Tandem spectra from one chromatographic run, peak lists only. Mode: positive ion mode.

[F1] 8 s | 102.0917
| m/z | rel. int. |
|---|---|
| 60.0452 | 100 |
| 60.0819 | 17 |
| 102.0886 | 88 |

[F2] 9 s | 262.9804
| m/z | rel. int. |
|---|---|
| 82.9978 | 8 |
| 101.0082 | 12 |
| 104.9927 | 38 |
| 143.0195 | 20 |
| 143.0529 | 30 |
| 160.9447 | 5 |
| 161.0703 | 5 |
| 162.0013 | 6 |
| 180.9726 | 5 |
| 202.9453 | 7 |
| 203.0499 | 10 |
| 203.0752 | 15 |
| 203.1109 | 26 |
| 204.9348 | 5 |
| 245.1407 | 4 |
| 245.1612 | 4 |
| 245.1966 | 4 |
| 262.9797 | 100 |

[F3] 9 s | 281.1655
| m/z | rel. int. |
|---|---|
| 121.0276 | 3 |
| 149.0228 | 50 |
| 150.0266 | 73 |
| 151.0270 | 100 |
| 205.0878 | 4 |
| 206.0894 | 6 |
| 207.0910 | 16 |
| 281.1652 | 25 |

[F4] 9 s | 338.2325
| m/z | rel. int. |
|---|---|
| 59.0619 | 100 |
| 60.0652 | 19 |
| 60.0811 | 20 |
| 149.0236 | 5 |
| 215.9610 | 4 |
| 246.1842 | 4 |
| 256.9670 | 3 |
| 279.1030 | 14 |
| 279.1548 | 4 |
| 279.1643 | 3 |
| 280.0936 | 8 |
| 296.1457 | 6 |
| 296.9567 | 8 |
| 303.1775 | 5 |
| 321.1447 | 4 |
| 321.1913 | 6 |
| 321.2343 | 4 |
| 321.2763 | 4 |

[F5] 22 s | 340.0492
| m/z | rel. int. |
|---|---|
| 90.0593 | 15 |
| 112.8954 | 100 |
| 114.8930 | 96 |
| 116.8918 | 24 |
| 165.9659 | 20 |
| 176.0070 | 16 |
| 177.0390 | 39 |
| 179.0410 | 19 |
| 203.9290 | 25 |
| 207.9884 | 38 |
| 208.0118 | 29 |
| 241.9939 | 19 |
| 242.0071 | 19 |
| 262.7617 | 30 |
| 264.7542 | 71 |
| 266.7456 | 12 |
| 266.7596 | 56 |
| 340.0542 | 45 |

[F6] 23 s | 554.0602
| m/z | rel. int. |
|---|---|
| 112.8955 | 78 |
| 114.8921 | 45 |
| 136.9392 | 40 |
| 194.0002 | 33 |
| 201.9305 | 37 |
| 207.9858 | 22 |
| 234.9170 | 27 |
| 260.7581 | 59 |
| 270.8259 | 25 |
| 284.8045 | 63 |
| 292.8763 | 63 |
| 294.8762 | 37 |
| 308.8494 | 54 |
| 357.8705 | 31 |
| 358.7387 | 75 |
| 373.9813 | 30 |
| 456.7095 | 100 |
| 540.7125 | 20 |

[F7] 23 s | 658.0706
| m/z | rel. int. |
|---|---|
| 112.8950 | 62 |
| 114.8915 | 28 |
| 136.9388 | 73 |
| 208.0100 | 49 |
| 218.9437 | 27 |
| 234.9159 | 72 |
| 292.8755 | 100 |
| 294.8748 | 67 |
| 308.8532 | 59 |
| 310.8467 | 45 |
| 316.9186 | 42 |
| 332.8934 | 60 |
| 334.8908 | 33 |
| 363.9404 | 32 |
| 466.7830 | 27 |
| 472.8618 | 31 |
| 559.8425 | 45 |
| 559.9029 | 64 |

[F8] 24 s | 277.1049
| m/z | rel. int. |
|---|---|
| 112.8953 | 40 |
| 136.9395 | 3 |
| 277.1038 | 100 |

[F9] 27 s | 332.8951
| m/z | rel. int. |
|---|---|
| 136.9401 | 100 |
| 234.9171 | 76 |
| 332.8947 | 33 |

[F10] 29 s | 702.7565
| m/z | rel. int. |
|---|---|
| 136.9422 | 5 |
| 176.8797 | 5 |
| 234.9202 | 6 |
| 268.8315 | 4 |
| 308.8496 | 4 |
| 310.8507 | 8 |
| 330.1604 | 4 |
| 332.8841 | 6 |
| 425.1381 | 100 |
| 426.1437 | 11 |
| 432.8469 | 4 |
| 504.8121 | 6 |
| 506.7856 | 5 |
| 506.8116 | 14 |
| 604.7437 | 8 |
| 604.7860 | 23 |
| 604.8667 | 4 |
| 642.6655 | 5 |

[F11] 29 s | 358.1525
| m/z | rel. int. |
|---|---|
| 88.1109 | 1 |
| 152.0579 | 1 |
| 181.0480 | 1 |
| 189.0740 | 1 |
| 194.0019 | 1 |
| 208.0127 | 1 |
| 256.9627 | 2 |
| 277.2218 | 1 |
| 287.1548 | 1 |
| 305.2574 | 1 |
| 323.1860 | 1 |
| 341.0974 | 10 |
| 341.1542 | 1 |
| 341.1948 | 3 |
| 341.3132 | 1 |
| 342.1901 | 1 |
| 342.2001 | 2 |
| 358.1515 | 100 |

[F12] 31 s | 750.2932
| m/z | rel. int. |
|---|---|
| 364.1179 | 100 |
| 425.1340 | 25 |
| 750.2854 | 24 |

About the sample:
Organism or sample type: Mus musculus
Material: dorsal root ganglia
Strain: C57BL/6
Treatment: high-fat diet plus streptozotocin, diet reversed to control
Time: 24 weeks of age
Study: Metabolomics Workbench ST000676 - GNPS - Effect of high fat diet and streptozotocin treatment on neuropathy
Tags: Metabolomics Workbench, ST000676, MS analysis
